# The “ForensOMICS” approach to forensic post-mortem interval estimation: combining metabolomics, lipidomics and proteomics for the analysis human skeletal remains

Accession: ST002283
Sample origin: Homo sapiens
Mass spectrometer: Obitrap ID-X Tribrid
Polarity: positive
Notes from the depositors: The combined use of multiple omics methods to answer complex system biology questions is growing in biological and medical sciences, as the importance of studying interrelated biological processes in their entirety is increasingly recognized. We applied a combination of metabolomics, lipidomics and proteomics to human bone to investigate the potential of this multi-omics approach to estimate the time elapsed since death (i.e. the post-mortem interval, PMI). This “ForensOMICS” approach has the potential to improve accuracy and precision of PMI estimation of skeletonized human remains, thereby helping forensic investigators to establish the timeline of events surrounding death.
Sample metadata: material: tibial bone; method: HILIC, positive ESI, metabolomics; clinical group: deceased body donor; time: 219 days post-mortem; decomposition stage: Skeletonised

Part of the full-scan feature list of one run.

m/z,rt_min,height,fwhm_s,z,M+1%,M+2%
297.2411,1.73,1.8e5,3,-,-,-
821.5661,1.73,1.7e5,3,-,-,-
491.8744,1.73,1.6e5,2,-,-,-
209.1529,1.73,1.6e5,4,-,-,-
275.2572,1.73,1.6e5,2,-,-,-
466.3730,1.73,1.6e5,5,-,-,-
279.2309,1.73,1.5e5,9,-,-,-
753.4689,1.73,1.5e5,3,-,-,-
580.4272,1.73,1.5e5,2,-,-,-
698.5395,1.73,1.5e5,6,-,-,-
880.1098,1.73,1.4e5,4,-,-,-
534.0507,1.73,1.3e5,5,-,-,-
821.5000,1.73,1.3e5,4,-,-,-
291.2311,1.73,1.2e5,2,-,-,-
250.9994,1.74,1.2e5,4,-,-,-
539.0481,1.74,1.1e5,4,-,-,-
331.0011,1.74,8.3e4,6,-,-,-
273.2212,1.74,8.3e4,4,-,-,-
228.2313,1.74,7.4e4,4,-,-,-
277.2153,1.74,5.9e4,4,-,-,-
458.3469,1.75,1.6e5,4,-,-,-
791.0514,1.75,1.5e5,4,-,-,-
339.2524,1.75,7.4e4,4,-,-,-
584.3565,1.76,1.9e5,3,1,41,-
356.2788,1.76,1.4e5,5,-,-,-
732.5081,1.76,1.3e5,3,-,-,-
324.2736,1.76,9.0e4,2,-,-,-
133.0855,1.76,7.6e4,4,-,-,-
584.4355,1.76,2.1e5,6,-,-,-
322.1851,1.76,1.9e5,3,-,-,-
541.4486,1.76,1.6e5,6,-,-,-
444.3314,1.76,1.4e5,3,-,-,-
299.1091,1.76,1.4e5,4,-,-,-
776.5339,1.76,1.2e5,2,-,-,-
407.3361,1.76,1.1e5,4,-,-,-
235.1684,1.76,6.3e4,5,-,-,-
335.2782,1.77,1.7e5,4,-,-,-
100.5206,1.78,2.0e5,3,-,-,-
502.3730,1.78,2.0e5,4,-,-,-
100.5227,1.78,1.9e5,4,-,-,-
294.2630,1.78,1.9e5,3,-,-,-
277.2365,1.78,1.7e5,3,-,-,-
105.4125,1.78,1.6e5,4,-,-,-
488.3573,1.78,1.4e5,3,-,-,-
283.1895,1.78,1.4e5,4,-,-,-
888.6958,1.78,1.2e5,9,-,-,-
352.3052,1.78,1.2e5,3,-,-,-
100.6325,1.78,9.8e4,3,-,-,-
100.6341,1.78,8.0e4,2,-,-,-
370.3313,1.78,6.1e4,2,-,-,-
279.1945,1.79,1.5e5,3,-,-,-
105.4146,1.79,1.4e5,4,-,-,-
256.2262,1.80,2.0e5,3,-,-,-
295.2260,1.80,1.8e5,9,-,-,-
576.4093,1.80,1.5e5,3,-,-,-
716.5139,1.80,1.1e5,3,-,-,-
131.1619,1.80,6.5e4,5,-,-,-
251.1844,1.80,6.3e4,6,-,-,-
620.4348,1.82,1.8e5,2,-,-,-
110.3044,1.82,1.3e5,4,-,-,-
102.2999,1.82,1.2e5,3,-,-,-
110.3065,1.82,1.2e5,2,-,-,-
115.1961,1.82,1.1e5,3,-,-,-
110.4160,1.82,8.0e4,3,-,-,-
110.4178,1.82,6.9e4,2,-,-,-
142.8587,1.83,1.3e5,2,-,-,-
137.3554,1.83,1.3e5,2,-,-,-
120.0880,1.83,1.2e5,3,-,-,-
102.2981,1.83,1.2e5,3,-,-,-
142.8559,1.83,1.1e5,2,-,-,-
120.0904,1.83,1.1e5,3,-,-,-
115.1984,1.83,1.1e5,3,-,-,-
101.0593,1.84,8.4e4,3,-,-,-
696.0101,1.86,2.2e5,3,-,-,-
490.1963,1.94,2.2e5,3,-,-,-
455.3836,1.94,2.2e5,3,-,-,-
643.1131,1.97,2.2e5,3,-,-,-
327.0069,1.97,2.0e5,5,-,-,-
211.1322,1.97,1.7e5,3,-,-,-
753.8455,1.97,1.9e5,4,3,148,-
529.7044,1.97,1.4e5,2,-,-,-
139.0861,1.98,2.2e5,3,-,-,-
733.4516,1.98,1.8e5,2,-,-,-
216.1951,1.98,1.8e5,3,-,-,-
569.8937,1.98,1.5e5,3,-,-,-
861.6674,1.98,9.6e4,3,-,-,-
615.3807,1.99,2.2e5,2,-,-,-
461.7914,1.99,2.1e5,3,2,47,-
277.2264,1.99,1.6e5,2,-,-,-
992.5981,1.99,1.5e5,4,-,-,-
309.1668,1.99,1.4e5,3,-,-,-
295.2258,1.99,1.4e5,4,-,-,-
329.0042,1.99,1.3e5,8,-,-,-
559.1372,1.99,9.9e4,4,-,-,-
528.4044,2.00,2.0e5,3,-,-,-
351.2152,2.00,1.9e5,5,-,-,-
663.4522,2.00,1.9e5,3,-,-,-
198.1482,2.00,1.9e5,2,-,-,-
121.9657,2.00,1.8e5,3,-,-,-
207.1220,2.00,1.8e5,2,-,-,-
117.0905,2.00,1.6e5,4,-,-,-
258.2785,2.00,1.4e5,3,-,-,-
367.2103,2.00,1.3e5,4,-,-,-
186.2211,2.01,1.7e5,3,-,-,-
283.1518,2.01,1.0e5,5,-,-,-
215.1247,2.02,1.8e5,2,-,-,-
329.3151,2.02,1.2e5,2,-,-,-
920.6843,2.02,1.1e5,4,-,-,-
472.7961,2.03,1.8e5,3,-,-,-
128.0701,2.03,1.6e5,6,-,-,-
349.1996,2.03,1.3e5,4,-,-,-
670.0878,2.04,2.2e5,5,3,63,-
240.1487,2.04,1.9e5,3,-,-,-
952.0877,2.04,1.8e5,3,-,-,-
974.1017,2.04,1.7e5,3,-,-,-
160.1690,2.04,1.6e5,5,-,-,-
267.1790,2.04,1.6e5,3,-,-,-
244.2052,2.04,1.6e5,3,-,-,-
253.1636,2.04,1.4e5,5,-,-,-
449.6229,2.04,1.2e5,4,-,-,-
123.1164,2.04,8.9e4,2,-,-,-
267.1700,2.04,8.1e4,9,-,-,-
303.8828,2.05,1.7e5,6,-,-,-
916.5656,2.05,1.2e5,3,-,-,-
656.0800,2.05,1.1e5,3,-,-,-
951.5844,2.05,9.3e4,3,-,-,-
298.0699,2.05,8.5e4,4,-,-,-
114.0909,2.06,2.2e5,7,-,-,-
274.2731,2.06,1.9e5,6,-,-,-
327.0071,2.06,1.6e5,3,-,-,-
469.7990,2.06,1.5e5,4,-,-,-
512.8210,2.06,1.5e5,5,-,-,-
410.7873,2.06,1.4e5,5,-,-,-
203.0808,2.06,1.2e5,4,-,-,-
452.3208,2.06,1.0e5,2,-,-,-
427.3887,2.06,9.8e4,2,-,-,-
134.0629,2.06,9.5e4,4,-,-,-
227.2111,2.06,8.1e4,2,-,-,-
143.9585,2.07,1.6e5,2,-,-,-
139.9874,2.07,1.5e5,5,-,-,-
272.2575,2.07,1.4e5,9,-,-,-
186.9803,2.07,1.1e5,3,-,-,-
172.1326,2.07,7.6e4,4,-,-,-
362.1049,2.08,9.2e4,5,-,-,-
277.1902,2.08,7.1e4,5,-,-,-
286.1389,2.08,6.2e4,6,-,-,-
217.0965,2.08,5.8e4,6,-,-,-
197.0915,2.08,4.1e4,6,-,-,-
415.2530,2.09,1.7e5,3,-,-,-
418.3673,2.09,1.1e5,6,-,-,-
238.1642,2.09,5.7e4,5,-,-,-
325.1613,2.09,4.3e4,5,-,-,-
188.2003,2.10,2.2e5,8,-,-,-
371.3266,2.10,1.2e5,5,-,-,-
416.2848,2.10,6.3e4,2,-,-,-
164.0812,2.10,6.2e4,6,-,-,-
453.2089,2.10,6.2e4,2,-,-,-
453.2604,2.10,6.2e4,4,-,-,-
650.3942,2.10,5.7e4,7,-,-,-
246.2419,2.10,5.5e4,2,-,-,-
694.4203,2.10,5.2e4,8,-,-,-
229.1175,2.10,4.8e4,6,-,-,-
219.1736,2.10,3.4e4,7,-,-,-
409.1826,2.11,9.2e4,2,-,-,-
198.1271,2.11,7.7e4,8,-,-,-
365.1568,2.11,6.7e4,4,-,-,-
276.1374,2.11,6.1e4,7,-,-,-
125.0705,2.11,5.7e4,5,-,-,-
244.1284,2.11,4.5e4,4,-,-,-
181.0965,2.11,3.8e4,5,-,-,-
372.2587,2.12,1.1e5,4,-,-,-
150.0544,2.12,5.0e4,4,-,-,-
516.2997,2.12,4.1e4,4,-,-,-
256.1283,2.12,4.1e4,7,-,-,-
606.3678,2.13,7.9e4,8,-,-,-
147.0912,2.13,5.4e4,4,-,-,-
196.1074,2.13,4.8e4,8,-,-,-
419.3712,2.13,4.1e4,5,-,-,-
627.0999,2.13,3.7e4,5,-,-,-
472.2739,2.13,3.7e4,4,-,-,-
280.1900,2.13,3.2e4,3,-,-,-
328.2319,2.14,1.7e5,4,-,-,-
235.1797,2.14,4.8e4,6,-,-,-
227.1020,2.14,4.1e4,3,-,-,-
321.1302,2.14,4.1e4,2,-,-,-
308.1208,2.14,3.4e4,4,-,-,-
210.1118,2.14,2.7e4,5,-,-,-
133.0853,2.15,2.1e5,2,-,-,-
474.2897,2.15,8.2e4,10,-,-,-
540.3288,2.15,5.9e4,8,-,-,-
584.3552,2.15,5.8e4,6,-,-,-
496.3033,2.15,4.9e4,5,-,-,-
265.1155,2.15,4.7e4,2,-,-,-
636.4436,2.15,4.2e4,4,-,-,-
341.2280,2.15,3.4e4,2,-,-,-
241.1175,2.15,2.8e4,3,-,-,-
284.2059,2.16,2.1e5,3,-,-,-
256.1746,2.16,1.6e5,3,-,-,-
901.6228,2.16,7.9e4,24,-,-,-
177.1017,2.16,7.3e4,4,-,-,-
182.1897,2.16,6.6e4,8,-,-,-
290.2681,2.16,6.1e4,3,-,-,-
628.3806,2.16,6.0e4,7,-,-,-
452.2770,2.16,5.9e4,7,-,-,-
273.1437,2.16,5.1e4,5,-,-,-
666.3889,2.16,5.0e4,5,-,-,-
690.9941,2.16,5.0e4,7,-,-,-
277.1039,2.16,4.5e4,3,-,-,-
622.3627,2.16,4.2e4,6,-,-,-
327.2268,2.16,4.0e4,7,-,-,-
301.1865,2.16,3.9e4,4,-,-,-
111.0549,2.16,3.6e4,9,-,-,-
710.4153,2.16,3.3e4,5,-,-,-
152.0813,2.17,1.4e5,5,-,-,-
430.2638,2.17,8.0e4,9,-,-,-
300.1545,2.17,4.5e4,6,-,-,-
167.1538,2.17,3.6e4,7,-,-,-
244.2263,2.17,3.5e4,6,-,-,-
343.2949,2.17,2.2e5,5,1,24,-
592.4687,2.17,5.3e4,3,-,-,-
745.5850,2.17,3.0e4,14,-,-,-
135.0548,2.17,2.8e4,17,-,-,-
408.2509,2.18,4.6e4,8,-,-,-
172.9764,2.18,4.4e4,6,-,-,-
107.0699,2.18,4.0e4,3,-,-,-
333.2989,2.18,3.5e4,25,-,-,-
171.1374,2.18,3.4e4,10,-,-,-
123.0548,2.18,3.3e4,10,-,-,-
164.1428,2.18,3.1e4,5,-,-,-
376.3207,2.19,1.6e5,6,1,37,-
173.4619,2.19,1.0e5,7,-,-,-
549.0608,2.19,7.9e4,15,-,-,-
233.0778,2.19,7.8e4,4,-,-,-
680.4776,2.19,6.3e4,10,-,-,-
469.8618,2.19,4.6e4,4,-,-,-
253.1902,2.19,4.2e4,5,-,-,-
316.2837,2.19,3.9e4,10,-,-,-
342.2117,2.19,3.9e4,11,-,-,-
950.7235,2.19,3.8e4,9,-,-,-
134.0888,2.19,3.7e4,4,-,-,-
223.1799,2.19,3.4e4,5,-,-,-
242.2108,2.19,3.2e4,8,-,-,-
209.1278,2.19,2.8e4,4,-,-,-
267.1794,2.19,2.7e4,7,-,-,-
375.3465,2.19,2.7e4,9,-,-,-
141.1381,2.20,1.3e5,6,-,-,-
155.1538,2.20,8.5e4,10,-,-,-
267.1309,2.20,8.1e4,5,-,-,-
227.1383,2.20,6.6e4,10,-,-,-
303.2018,2.20,6.2e4,3,-,-,-
290.2066,2.20,5.8e4,3,-,-,-
153.1381,2.20,5.7e4,5,-,-,-
489.8053,2.20,5.1e4,21,-,-,-
583.7431,2.20,4.8e4,2,-,-,-
229.1040,2.20,4.7e4,6,-,-,-
666.4668,2.20,4.7e4,13,-,-,-
270.1441,2.20,4.2e4,5,-,-,-
255.0943,2.20,4.1e4,5,-,-,-
380.3368,2.20,3.3e4,15,-,-,-
578.7453,2.20,2.8e4,10,-,-,-
165.1380,2.21,6.4e4,7,-,-,-
231.1696,2.21,3.6e4,6,-,-,-
227.1747,2.22,1.0e5,5,-,-,-
235.1546,2.22,3.4e4,3,-,-,-
636.4947,2.24,1.1e5,8,-,-,-
680.8048,2.24,3.7e4,20,-,-,-
348.2890,2.24,3.6e4,4,-,-,-
239.1747,2.24,3.2e4,6,-,-,-
208.1074,2.24,3.0e4,6,-,-,-
139.1225,2.25,1.6e5,8,-,-,-
879.6095,2.25,1.2e5,12,-,-,-
578.4124,2.25,1.1e5,16,-,-,-
191.0921,2.25,9.3e4,5,-,-,-
771.0492,2.25,8.5e4,11,-,-,-
650.5103,2.25,7.6e4,7,-,-,-
175.1224,2.25,6.3e4,6,-,-,-
519.0407,2.25,5.0e4,19,-,-,-
150.1272,2.25,4.5e4,7,-,-,-
434.3623,2.25,4.5e4,14,-,-,-
713.0076,2.25,4.1e4,14,-,-,-
525.0423,2.25,4.0e4,5,-,-,-
181.1330,2.25,3.9e4,12,-,-,-
129.1382,2.25,3.6e4,7,-,-,-
989.6745,2.25,3.5e4,5,-,-,-
710.4939,2.25,3.3e4,13,-,-,-
298.1851,2.25,3.2e4,21,-,-,-
558.9164,2.25,3.2e4,6,-,-,-
197.1642,2.25,3.1e4,7,-,-,-
553.4854,2.25,3.0e4,7,-,-,-
182.0918,2.26,8.1e4,12,-,-,-
583.0741,2.26,6.0e4,17,-,-,-
945.6497,2.26,3.5e4,6,1,53,-
217.1540,2.27,8.1e4,8,-,-,-
668.9816,2.27,3.9e4,22,-,-,-
798.5480,2.27,3.4e4,11,-,-,-
665.7948,2.27,3.3e4,11,-,-,-
524.3728,2.28,7.0e4,5,-,-,-
637.4973,2.28,4.9e4,5,-,-,-
172.0963,2.28,4.3e4,14,-,-,-
622.4791,2.29,6.8e4,10,-,-,-
612.4250,2.29,4.0e4,17,-,-,-
340.2589,2.30,6.7e4,5,-,-,-
214.1180,2.30,6.5e4,5,-,-,-
627.1005,2.30,3.7e4,11,-,-,-
198.1119,2.32,2.9e4,10,-,-,-
453.3428,2.34,6.7e4,10,-,-,-
708.5096,2.34,6.3e4,13,1,60,-
496.4199,2.34,4.8e4,44,-,-,-
624.9555,2.34,3.1e4,18,-,-,-
668.4804,2.35,1.2e5,19,-,-,-
772.6124,2.35,1.1e5,21,-,-,-
814.5738,2.35,1.1e5,16,-,-,-
832.6332,2.35,9.0e4,16,-,-,-
756.5329,2.35,8.3e4,20,2,86,-
861.6674,2.35,7.5e4,15,-,-,-
524.7073,2.35,6.1e4,9,-,-,-
572.9320,2.35,5.9e4,5,-,-,-
464.4299,2.35,4.0e4,21,-,-,-
642.1101,2.35,3.9e4,5,-,-,-
613.0935,2.35,3.8e4,13,-,-,-
550.9190,2.35,3.7e4,14,-,-,-
519.3755,2.35,3.6e4,14,-,-,-
700.4253,2.35,3.6e4,8,-,-,-
623.4812,2.35,3.5e4,11,-,-,-
196.0962,2.35,3.5e4,13,-,-,-
892.5395,2.35,3.4e4,14,-,-,-
924.6389,2.35,3.3e4,23,-,-,-
416.2486,2.35,3.3e4,5,-,-,-
584.4716,2.35,3.2e4,7,-,-,-
214.1795,2.35,2.9e4,12,-,-,-
685.5636,2.35,2.8e4,16,-,-,-
154.0858,2.35,2.7e4,12,-,-,-
857.5965,2.36,1.2e5,20,2,91,-
800.0567,2.36,1.0e5,11,2,66,-
622.1033,2.36,8.4e4,12,-,-,-
844.0827,2.36,5.6e4,9,-,-,-
880.6130,2.36,4.8e4,9,-,-,-
887.6068,2.36,3.5e4,16,2,91,-
238.1643,2.36,3.4e4,8,-,-,-
275.1017,2.36,3.4e4,5,-,-,-
163.1225,2.36,3.3e4,12,-,-,-
114.0658,2.36,2.9e4,24,-,-,-
460.2739,2.36,2.9e4,6,-,-,-
695.1453,2.36,2.8e4,8,-,-,-
164.0701,2.36,2.8e4,20,-,-,-
372.2226,2.37,3.8e4,8,-,-,-
946.1507,2.37,3.7e4,19,-,-,-
160.0963,2.37,3.4e4,5,-,-,-
967.6629,2.37,3.0e4,9,-,-,-
664.4557,2.37,2.8e4,4,-,-,-
568.3986,2.38,8.6e4,12,-,-,-
554.3920,2.38,3.8e4,12,-,-,-
253.1640,2.38,3.4e4,5,-,-,-
150.0545,2.38,2.9e4,6,-,-,-
328.1956,2.38,2.8e4,10,-,-,-
174.0544,2.38,2.7e4,5,-,-,-
636.4445,2.39,7.4e4,12,-,-,-
168.0762,2.39,4.3e4,5,-,-,-
837.0881,2.39,3.3e4,9,-,-,-
184.0962,2.39,2.8e4,10,-,-,-
792.5610,2.40,1.2e5,24,-,-,-
592.4179,2.40,1.1e5,17,-,-,-
173.4594,2.40,1.0e5,7,-,-,-
622.4388,2.40,7.7e4,9,-,-,-
344.1809,2.40,5.5e4,5,-,-,-
385.3785,2.40,5.1e4,6,-,-,-
312.1544,2.40,4.3e4,6,-,-,-
866.0957,2.40,4.0e4,24,-,-,-
180.1014,2.40,4.0e4,24,-,-,-
286.1389,2.40,3.9e4,11,-,-,-
578.7453,2.40,3.0e4,5,-,-,-
304.2990,2.41,1.5e5,15,1,24,-
152.0701,2.41,1.1e5,10,-,-,-
597.7493,2.41,6.8e4,5,-,-,-
735.0211,2.41,4.7e4,22,-,-,-
183.1009,2.41,3.5e4,5,-,-,-
103.9552,2.41,3.1e4,13,-,-,-
534.3107,2.42,6.1e4,6,-,-,-
431.3108,2.42,5.0e4,3,-,-,-
334.0734,2.42,4.0e4,3,-,-,-
211.1071,2.42,7.5e4,10,-,-,-
160.1691,2.43,1.9e5,17,-,-,-
621.7685,2.43,7.3e4,22,-,-,-
665.7949,2.43,6.3e4,3,-,-,-
227.1383,2.43,6.0e4,15,-,-,-
227.1019,2.43,5.6e4,6,-,-,-
637.1131,2.43,4.9e4,10,-,-,-
241.1040,2.43,4.2e4,5,-,-,-
208.0961,2.43,4.0e4,3,-,-,-
253.1173,2.43,3.9e4,9,-,-,-
241.1532,2.43,3.5e4,6,-,-,-
760.4612,2.43,3.1e4,16,-,-,-
114.0545,2.43,3.0e4,11,-,-,-
245.1124,2.44,8.4e4,4,-,-,-
490.2848,2.44,7.6e4,6,-,-,-
166.0857,2.44,6.9e4,12,-,-,-
267.0945,2.44,6.7e4,4,-,-,-
300.2888,2.44,6.5e4,3,-,-,-
197.0914,2.44,5.7e4,10,-,-,-
223.1070,2.44,5.6e4,9,-,-,-
